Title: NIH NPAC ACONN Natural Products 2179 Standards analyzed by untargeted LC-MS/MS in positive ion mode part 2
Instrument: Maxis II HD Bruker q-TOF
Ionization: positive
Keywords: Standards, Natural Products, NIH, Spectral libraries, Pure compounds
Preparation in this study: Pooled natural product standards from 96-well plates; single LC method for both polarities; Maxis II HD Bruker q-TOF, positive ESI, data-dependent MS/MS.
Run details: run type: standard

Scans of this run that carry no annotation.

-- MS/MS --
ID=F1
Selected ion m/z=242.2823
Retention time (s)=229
# m/z|Intensität
71.085|10000
77.038|4808
84.958|7100
102.969|4642
103.852|8428
115.053|4005
116.984|2791
121.995|2625
129.067|4753
142.168|4696
153.999|3122
155.063|4892
157.096|2431
163.974|6022
166.971|3564
181.996|3537
182.109|1907
182.984|4642
197.129|7821
200.009|3537

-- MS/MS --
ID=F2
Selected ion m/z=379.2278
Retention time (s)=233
# m/z|Intensität
79.020|10000
81.067|706
95.084|752
105.070|1879
107.083|1256
109.100|1312
121.105|587
129.074|580
131.082|628
133.102|1803
135.119|736
143.085|1682
145.101|1854
146.109|709
147.117|3325
159.119|1226
161.134|620
173.129|663
175.148|763
187.146|852
193.120|2091
194.127|649
199.150|1113
217.127|830
245.150|954
255.209|4385
301.216|7534
302.217|2126

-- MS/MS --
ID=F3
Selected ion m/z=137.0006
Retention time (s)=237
# m/z|Intensität
77.987|2988
78.023|701
78.990|779
85.968|582
85.986|626
86.003|2053
86.993|5996
87.928|573
94.979|295
95.009|8853
95.116|481
95.998|10000
97.008|1132
97.107|220
99.115|252
100.933|301
104.014|7710
107.000|559
107.981|443
108.015|307
116.004|1237
120.004|631
120.965|504
125.009|1946

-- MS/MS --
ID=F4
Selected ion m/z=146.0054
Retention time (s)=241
# m/z|Intensität
76.997|1156
77.990|1082
86.004|2893
86.992|5718
89.096|388
90.946|1581
95.007|10000
95.997|5845
100.939|739
104.012|4497
108.920|776
108.961|686
116.912|2312
116.981|1089
118.948|1126
125.012|1305
132.950|1387
134.962|902
136.915|410
138.950|1864

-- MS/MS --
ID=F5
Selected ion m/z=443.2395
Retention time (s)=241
# m/z|Intensität
91.053|1129
159.082|1824
161.125|1420
173.057|1652
197.096|1587
211.113|3740
213.092|1971
215.101|2559
217.158|1143
223.106|2854
224.116|1232
225.125|1923
227.105|1207
241.117|5034
251.107|1686
255.138|1148
257.154|9448
263.159|1454
280.142|1223
281.157|2771
283.169|10000
293.149|1311
299.197|2075
323.202|2025
325.184|3184
341.208|5859
342.221|1365
369.203|2208

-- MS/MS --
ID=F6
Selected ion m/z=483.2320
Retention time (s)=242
# m/z|Intensität
83.043|1213
94.070|606
110.103|506
114.061|513
135.078|1078
135.115|831
144.093|720
155.094|704
159.116|533
161.091|999
169.103|925
187.109|556
197.038|663
202.136|522
212.939|667
217.195|516
225.126|1661
226.135|526
229.155|546
234.154|580
249.157|1109
285.148|493
291.104|519
313.272|1149
317.222|546
332.155|908
423.214|2517
483.235|10000

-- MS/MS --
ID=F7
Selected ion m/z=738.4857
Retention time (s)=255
# m/z|Intensität
79.050|287
95.081|300
107.085|288
109.104|374
121.065|282
121.100|611
133.100|768
135.115|1512
139.111|385
145.099|479
147.118|887
173.135|454
186.131|253
193.120|667
199.149|445
200.141|251
201.169|237
205.122|659
245.149|466
255.210|4080
256.213|538
283.203|800
287.199|239
301.215|10000
302.219|1423
318.241|1225
319.242|282
324.147|243

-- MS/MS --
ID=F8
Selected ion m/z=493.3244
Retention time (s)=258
# m/z|Intensität
85.090|3802
107.085|10000
109.101|6196
119.083|3745
121.091|3554
131.087|6995
134.081|3581
149.098|3526
155.088|3940
156.946|4213
163.032|4213
176.119|4629
183.032|4020
209.023|3993
212.094|4985
221.098|3278
243.130|6253
253.144|4463
255.210|5454
294.134|4103
325.107|4656
335.132|3333
339.180|3333
359.154|3471
362.175|4133
393.196|3664
451.160|3636
454.027|3581

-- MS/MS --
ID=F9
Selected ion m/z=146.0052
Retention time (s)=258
# m/z|Intensität
70.956|803
71.935|1381
77.990|1573
87.995|1809
88.968|1306
95.011|10000
95.999|1906
100.945|942
104.013|5762
108.958|1948
116.910|739
123.965|1071
133.995|1349
134.919|1328
140.950|1306

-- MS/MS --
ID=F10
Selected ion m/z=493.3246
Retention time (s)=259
# m/z|Intensität
84.088|100
131.089|127
133.066|73
133.100|164
140.145|95
145.103|88
152.961|76
155.938|79
159.114|148
178.090|85
179.030|83
197.136|83
236.168|94
239.027|148
267.148|174
310.831|74
329.165|90
332.095|80
343.127|187
351.187|96
355.154|113
375.204|76
391.673|88
409.269|228
434.813|77
440.899|85
451.146|180
493.329|10000

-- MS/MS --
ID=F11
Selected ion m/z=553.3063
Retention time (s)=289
# m/z|Intensität
73.045|211
91.055|417
147.115|513
175.017|324
225.041|1031
226.047|444
251.046|10000
252.048|994
269.063|371
285.008|517
299.062|747
307.110|5693
308.113|890
325.121|414
363.080|206
363.174|8672
364.174|942
381.183|276
419.235|5928
420.240|1257
475.298|3643
476.302|656

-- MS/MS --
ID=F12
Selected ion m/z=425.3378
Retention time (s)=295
# m/z|Intensität
81.066|516
95.084|470
107.085|1211
119.085|617
121.102|662
125.068|250
131.083|287
133.099|336
135.117|442
137.131|416
138.127|390
170.991|305
171.121|290
173.082|393
175.115|246
177.171|800
189.128|704
193.073|269
197.129|352
201.169|313
215.142|356
231.172|467
242.285|696
271.207|280
299.064|328
389.290|297
408.367|463
425.341|10000

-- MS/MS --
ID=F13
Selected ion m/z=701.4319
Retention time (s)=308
# m/z|Intensität
171.015|293
641.422|10000
642.426|3081
643.428|775
701.441|3752

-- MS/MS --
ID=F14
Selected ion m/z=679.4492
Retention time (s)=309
# m/z|Intensität
319.225|612
619.435|10000
620.441|3015
621.438|994

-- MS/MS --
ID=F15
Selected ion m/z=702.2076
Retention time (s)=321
# m/z|Intensität
73.046|2152
91.057|2283
149.044|1766
167.055|2379
223.063|4121
224.064|872
225.043|6929
226.044|1136
266.998|1076
281.050|1104
283.030|974
285.009|5532
286.011|1096
297.085|1699
299.061|8247
300.064|1422
301.057|849
303.018|975
355.070|10000
356.070|2827
359.028|4023
360.031|901
371.102|6104
372.104|1143
373.085|896
429.090|3867
430.091|1306
445.122|2109

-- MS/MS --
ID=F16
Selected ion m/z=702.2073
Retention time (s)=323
# m/z|Intensität
73.046|2964
91.057|4456
149.043|1013
167.055|3145
223.064|4663
225.042|9297
226.042|1183
266.999|937
281.052|1696
285.011|6309
286.009|1129
297.083|2344
299.062|10000
300.061|2285
301.060|1089
303.021|1224
355.071|9102
356.071|2505
357.068|1220
359.027|3875
360.029|1070
371.101|4890
372.104|912
373.095|1318
429.088|3918
430.089|1113
445.125|2852
446.117|919

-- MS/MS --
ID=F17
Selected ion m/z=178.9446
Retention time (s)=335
# m/z|Intensität
78.012|1490
92.057|991
101.004|10000
102.006|1111
120.957|759
122.082|1194
136.103|889
150.070|1797
155.932|917
158.935|546

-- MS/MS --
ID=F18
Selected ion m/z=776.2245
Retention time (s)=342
# m/z|Intensität
73.046|2266
91.057|2681
149.044|953
167.055|3042
223.062|3445
225.042|5991
226.042|1116
266.996|775
281.051|1104
283.032|1238
285.008|5283
286.008|1421
297.082|1041
299.061|10000
300.060|2240
301.054|927
303.020|1089
341.019|767
355.068|8389
356.070|1835
359.026|3594
360.026|937
371.100|5273
372.102|1691
429.087|2363
445.118|1638
446.120|789
503.109|739

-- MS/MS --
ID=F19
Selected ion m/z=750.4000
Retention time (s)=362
# m/z|Intensität
331.147|226
333.067|231
487.181|259
693.356|1065
694.351|557
695.353|439
709.383|10000
710.387|3411
711.382|2903
712.388|227

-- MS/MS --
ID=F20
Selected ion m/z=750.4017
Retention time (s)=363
# m/z|Intensität
331.145|475
333.065|258
387.208|297
487.177|206
653.328|257
693.351|1368
694.353|667
695.352|504
709.383|10000
710.385|3655
711.383|3364
712.386|391

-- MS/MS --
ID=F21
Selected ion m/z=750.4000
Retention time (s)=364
# m/z|Intensität
147.115|261
331.146|227
333.067|231
387.211|319
487.182|276
653.318|261
693.354|1506
694.356|534
695.347|386
709.270|225
709.382|10000
710.386|3213
711.384|3079
712.385|231

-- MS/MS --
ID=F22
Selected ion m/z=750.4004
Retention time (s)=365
# m/z|Intensität
147.116|228
331.143|337
333.068|268
387.210|259
653.318|201
693.350|1592
694.354|671
695.352|461
709.382|10000
710.385|4053
711.380|3105
712.382|310

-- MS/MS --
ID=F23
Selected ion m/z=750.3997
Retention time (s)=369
# m/z|Intensität
331.142|402
693.351|1332
694.349|548
695.349|320
709.382|10000
710.388|2866
711.382|3149
712.395|417

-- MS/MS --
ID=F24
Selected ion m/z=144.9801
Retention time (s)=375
# m/z|Intensität
94.943|1281
103.956|862
121.940|1163
121.965|10000
131.963|2783
132.059|448

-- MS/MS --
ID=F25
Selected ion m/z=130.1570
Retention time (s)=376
# m/z|Intensität
76.931|1149
84.077|695
116.974|2554
117.969|1251
118.969|1010
126.961|1039
130.157|10000

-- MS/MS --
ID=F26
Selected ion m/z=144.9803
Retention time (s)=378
# m/z|Intensität
80.928|861
97.955|1078
98.952|1073
100.948|370
121.966|10000
131.961|2300

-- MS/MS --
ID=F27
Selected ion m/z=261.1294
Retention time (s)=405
# m/z|Intensität
74.936|315
79.019|1251
91.057|595
116.977|419
124.939|486
135.076|338
142.951|342
146.034|340
149.087|377
150.937|357
152.948|605
155.065|385
156.957|1169
162.090|325
164.941|278
170.997|856
172.954|392
173.094|275
174.951|325
189.006|278
190.993|548
192.139|395
192.964|399
193.992|303
204.102|335
228.892|372
256.888|308
261.132|10000

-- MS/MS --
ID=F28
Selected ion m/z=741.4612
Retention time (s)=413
# m/z|Intensität
147.118|367
251.048|612
307.106|275
327.078|1470
328.081|431
363.171|245
383.142|2908
384.144|861
439.204|4824
440.204|1273
495.267|7964
496.268|1743
497.272|492
551.328|3562
552.330|911
607.393|6240
608.396|1376
609.397|381
663.454|10000
664.456|3186
665.464|551
685.439|459

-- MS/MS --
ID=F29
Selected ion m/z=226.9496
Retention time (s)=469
# m/z|Intensität
90.975|10000
119.063|1317
119.978|1906
125.106|1493
156.944|1317
158.964|2871
159.090|1001
160.086|1677
176.990|931
180.979|465
186.130|807

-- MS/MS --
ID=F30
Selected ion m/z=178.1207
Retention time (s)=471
# m/z|Intensität
72.936|1984
79.020|1604
89.943|668
90.948|2281
91.055|10000
95.009|410
97.003|415
99.004|394
100.946|441
101.002|410
104.015|413
106.980|420
111.982|378
114.969|347
118.003|396
118.940|693
119.000|583
119.049|1592
119.933|988
120.939|443
133.959|1305
134.956|3657
137.948|486
138.949|370
150.952|1262
152.967|2085
169.933|417
170.963|455

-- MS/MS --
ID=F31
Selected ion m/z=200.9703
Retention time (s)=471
# m/z|Intensität
79.020|1851
85.943|1448
96.938|931
103.954|1112
104.911|2168
107.949|1224
109.970|2050
111.939|1342
114.948|3958
119.953|2006
122.920|1143
123.932|1075
124.935|981
132.959|10000
133.968|975
134.962|1851
137.928|1255
138.961|1242
140.931|1081
142.960|1372
151.980|975
154.951|4634
155.977|4434
164.943|956
167.995|1218
170.065|1335
177.953|1683
187.959|963

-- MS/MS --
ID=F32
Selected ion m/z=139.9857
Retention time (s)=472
# m/z|Intensität
75.947|332
78.985|369
87.998|1024
93.955|1776
94.997|742
96.002|1628
97.005|1719
99.003|1021
103.946|275
105.951|329
110.993|571
116.972|10000
119.954|608
123.976|450
126.969|423
127.069|363
134.986|386
135.967|305

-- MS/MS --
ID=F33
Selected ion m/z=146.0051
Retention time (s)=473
# m/z|Intensität
70.958|3333
72.935|2932
77.987|2363
86.002|4399
86.972|974
86.993|3408
87.904|948
87.991|1185
88.911|840
88.954|1149
88.965|1255
90.948|5215
95.008|10000
95.999|6147
100.943|984
101.936|847
104.014|2900
107.951|767
108.960|3284
108.979|917
116.909|2656
116.988|839
117.972|2507
118.972|764
134.920|4688
135.920|1953
136.919|2244
137.925|767

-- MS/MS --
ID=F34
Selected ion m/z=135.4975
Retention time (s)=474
# m/z|Intensität
71.926|434
72.936|1594
77.987|2642
78.996|413
79.022|610
85.986|431
86.002|3140
86.992|3562
87.999|343
88.913|495
90.947|4548
92.972|396
95.009|10000
95.997|5391
98.095|566
99.010|950
100.943|469
102.952|337
104.011|3140
108.954|976
109.957|363
116.908|331
116.991|366
118.946|366
125.014|792
126.973|551
128.951|320
130.963|492

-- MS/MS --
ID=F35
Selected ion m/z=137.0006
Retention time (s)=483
# m/z|Intensität
71.002|210
76.996|724
77.972|390
77.988|2257
79.011|222
86.002|3291
86.115|270
86.891|291
86.992|7881
87.994|462
90.949|517
94.932|211
95.008|10000
95.998|8643
96.025|207
97.003|867
102.952|383
104.013|4919
105.016|215
106.957|357
107.990|208
114.977|208
116.006|1394
117.997|241
118.997|219
120.963|406
125.010|1494
134.921|245

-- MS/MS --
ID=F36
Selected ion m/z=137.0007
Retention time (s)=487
# m/z|Intensität
71.000|346
74.010|223
76.999|921
77.036|211
77.987|2969
78.013|329
78.981|343
79.021|605
80.011|494
85.954|235
85.982|301
86.003|2114
86.992|5581
87.018|246
87.997|589
89.937|272
94.958|237
95.009|10000
95.998|5840
97.008|275
99.005|536
102.952|295
104.013|5659
105.006|1241
105.936|210
108.009|360
116.007|1208
125.015|484

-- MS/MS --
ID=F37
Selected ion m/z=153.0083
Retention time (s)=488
# m/z|Intensität
72.937|697
78.995|2844
79.020|2568
87.906|845
88.991|478
90.947|3042
90.980|725
97.007|10000
101.013|2559
104.957|668
104.995|2339
105.917|736
108.958|1160
108.988|440
109.010|1311
110.019|1583
118.015|995
120.940|691
122.968|939
123.007|2529
125.003|441
132.014|948
135.928|445
138.951|752
139.000|782
140.979|2101
141.017|2075
141.983|568

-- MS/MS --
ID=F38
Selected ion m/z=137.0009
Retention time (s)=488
# m/z|Intensität
69.984|640
70.959|380
72.935|395
76.998|673
77.987|4905
78.011|345
78.992|633
85.925|327
86.004|5249
86.992|10000
87.030|489
88.991|392
95.009|9565
95.999|6011
97.006|1261
100.935|467
103.992|608
104.013|5557
105.015|1196
106.002|516
107.993|516
116.999|414
118.948|333
120.927|367
120.958|357
123.994|397
125.010|335
129.004|432

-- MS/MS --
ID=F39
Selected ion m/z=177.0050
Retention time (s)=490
# m/z|Intensität
77.989|873
86.003|2432
86.996|1848
87.995|460
95.009|10000
96.005|2489
97.004|1353
104.014|3823
105.012|742
106.999|341
108.994|718
116.006|1843
117.003|1164
118.000|1044
125.010|1080
126.010|752
138.000|359
146.005|374
147.005|1007
159.013|215
174.987|399

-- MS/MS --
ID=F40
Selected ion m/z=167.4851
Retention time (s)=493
# m/z|Intensität
72.937|1544
78.013|1813
79.020|2048
90.947|4346
91.983|1049
92.993|1992
95.007|1960
97.004|1609
100.000|4731
101.002|1802
101.998|8721
106.977|1081
108.016|5439
108.957|2051
109.009|3950
114.988|1698
116.911|3057
120.939|1730
123.992|2379
134.920|5669
134.956|10000
138.949|1478
138.993|1205
150.953|1469
151.999|1539
152.931|1942
152.964|4702
155.955|1711

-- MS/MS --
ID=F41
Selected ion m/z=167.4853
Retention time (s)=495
# m/z|Intensität
72.936|2666
78.009|1652
78.999|2568
79.022|2715
90.947|3799
91.986|1451
97.007|2393
100.000|6875
101.997|10000
102.930|2651
103.999|1234
108.015|3999
108.959|1664
109.004|4731
111.001|1865
116.910|1964
119.931|1572
120.982|3125
123.992|5562
133.912|1869
134.917|6631
134.955|7705
136.920|1261
138.020|1660
138.949|1292
150.950|5464
152.930|2164
152.966|9258

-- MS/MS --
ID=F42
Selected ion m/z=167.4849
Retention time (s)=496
# m/z|Intensität
70.955|949
72.936|3284
79.004|1235
79.021|2253
90.947|3088
95.010|1088
96.024|820
97.005|1365
100.001|8081
101.998|6108
102.971|1025
108.017|4431
108.959|1257
109.009|5005
109.904|817
111.003|1399
116.909|1727
120.939|856
123.992|895
133.988|1296
134.921|1252
134.956|10000
138.019|1438
138.951|1226
138.991|1035
150.950|1387
152.928|2251
152.966|6025

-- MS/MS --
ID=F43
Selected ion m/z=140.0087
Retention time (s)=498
# m/z|Intensität
71.929|510
76.962|468
78.996|4604
80.977|827
80.992|1124
88.995|1477
97.008|10000
99.002|6191
104.950|734
106.950|546
107.962|750
108.997|1727
109.997|916
117.017|916
118.980|416
122.973|754
123.946|770
124.963|4360
125.001|2617
125.958|1093
126.980|416
129.969|406
137.951|598

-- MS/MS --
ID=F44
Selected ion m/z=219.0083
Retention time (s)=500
# m/z|Intensität
70.954|300
78.996|640
87.963|458
122.990|340
125.974|952
126.967|264
129.006|296
129.927|268
134.955|925
136.935|283
139.001|601
140.995|2123
141.031|350
143.930|899
143.982|4668
145.094|397
145.976|640
151.971|317
152.969|971
155.086|294
157.013|735
158.954|1611
159.006|10000
161.999|511
168.908|294
179.014|298
201.002|426
219.010|990

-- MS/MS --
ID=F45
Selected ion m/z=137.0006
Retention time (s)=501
# m/z|Intensität
77.986|4561
78.993|746
84.043|487
86.004|1810
86.992|7476
87.119|737
87.931|483
87.996|823
95.008|7515
95.998|10000
97.008|635
104.014|5342
105.004|684
107.988|3022
116.006|2664
116.905|711
116.996|889
118.994|908
125.003|1595
125.169|371
134.020|903

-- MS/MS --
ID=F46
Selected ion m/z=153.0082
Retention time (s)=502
# m/z|Intensität
72.936|938
78.995|4014
79.019|2385
87.904|1079
88.989|972
90.946|1770
90.979|1779
97.007|10000
100.942|411
100.991|374
101.013|3589
104.994|1479
106.973|714
108.958|975
108.989|1204
109.012|728
110.018|2023
117.919|427
118.017|1449
123.007|3206
126.999|453
132.016|450
138.953|911
138.997|460
140.980|2954
141.016|3662
141.987|1661
142.993|383

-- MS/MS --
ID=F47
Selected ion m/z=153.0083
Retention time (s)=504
# m/z|Intensität
72.936|440
78.996|4099
79.020|1588
88.993|584
90.947|1669
90.980|2133
97.005|10000
100.935|466
101.013|2976
104.958|751
104.993|1350
108.990|1566
109.012|1593
110.018|3103
118.017|1298
120.942|620
122.965|587
123.007|1339
127.002|537
132.013|1661
138.955|682
138.999|509
140.957|555
140.979|2228
141.016|5015
141.989|1906
142.015|602
150.963|715

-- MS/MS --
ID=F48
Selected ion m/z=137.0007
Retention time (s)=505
# m/z|Intensität
77.987|2476
79.020|496
86.002|3425
86.993|10000
89.952|700
90.945|779
94.988|552
95.010|6357
95.998|5337
97.005|1052
100.935|1104
102.002|927
102.938|765
104.014|1980
106.006|886
116.005|2050
118.994|482
120.952|630
125.011|2184

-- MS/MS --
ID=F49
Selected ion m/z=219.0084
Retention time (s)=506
# m/z|Intensität
72.936|640
78.995|861
79.021|652
80.994|554
97.007|923
102.997|332
108.009|829
110.985|583
120.942|349
122.982|1028
123.978|370
125.986|372
132.957|439
134.955|1436
140.012|324
140.995|1653
143.929|740
143.982|6411
152.962|410
156.973|385
158.953|1301
159.006|10000
161.994|447
170.987|363
177.017|518
178.941|326
214.991|357
219.011|1007

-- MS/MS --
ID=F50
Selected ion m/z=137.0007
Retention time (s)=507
# m/z|Intensität
69.980|381
71.002|773
76.998|619
77.986|2321
78.990|457
80.011|233
86.000|1549
86.993|5815
87.997|654
95.009|10000
95.995|1759
99.005|379
102.955|254
104.014|5322
105.004|344
106.993|630
118.989|956
123.005|342
133.911|279

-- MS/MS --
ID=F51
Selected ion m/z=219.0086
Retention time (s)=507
# m/z|Intensität
79.023|418
80.018|218
97.007|1111
99.003|278
106.009|349
107.961|261
110.992|543
118.942|212
122.020|313
122.986|521
125.973|463
134.955|356
140.995|1069
143.931|267
143.981|3254
145.980|243
152.966|664
157.011|687
158.955|435
159.006|10000
163.991|396
165.001|301
200.999|374
219.008|707

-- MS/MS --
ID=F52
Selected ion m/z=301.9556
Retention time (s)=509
# m/z|Intensität
72.934|2551
79.021|1797
90.941|2966
101.992|1259
103.006|1165
108.956|1971
118.924|2095
119.003|2451
133.949|1059
134.919|1357
134.958|8032
135.945|1059
136.934|3657
137.012|6147
146.999|1083
151.960|3147
152.965|7148
155.021|2944
161.943|8145
165.007|2388
168.961|3406
178.946|2025
179.955|2422
186.936|1246
196.957|1802
223.946|10000
241.951|2739
242.966|1481

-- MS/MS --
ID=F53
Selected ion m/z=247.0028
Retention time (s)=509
# m/z|Intensität
78.013|241
79.020|378
90.901|1133
90.935|263
108.913|620
117.018|260
123.004|529
125.001|3523
125.972|817
140.996|2520
141.993|338
143.010|4944
143.982|4038
153.894|2114
153.965|251
158.006|316
159.007|10000
161.994|298
166.996|250
168.915|1366
168.992|2715
171.905|2847
171.973|595
177.014|288
185.010|376
186.925|2472
187.002|5156
189.912|490
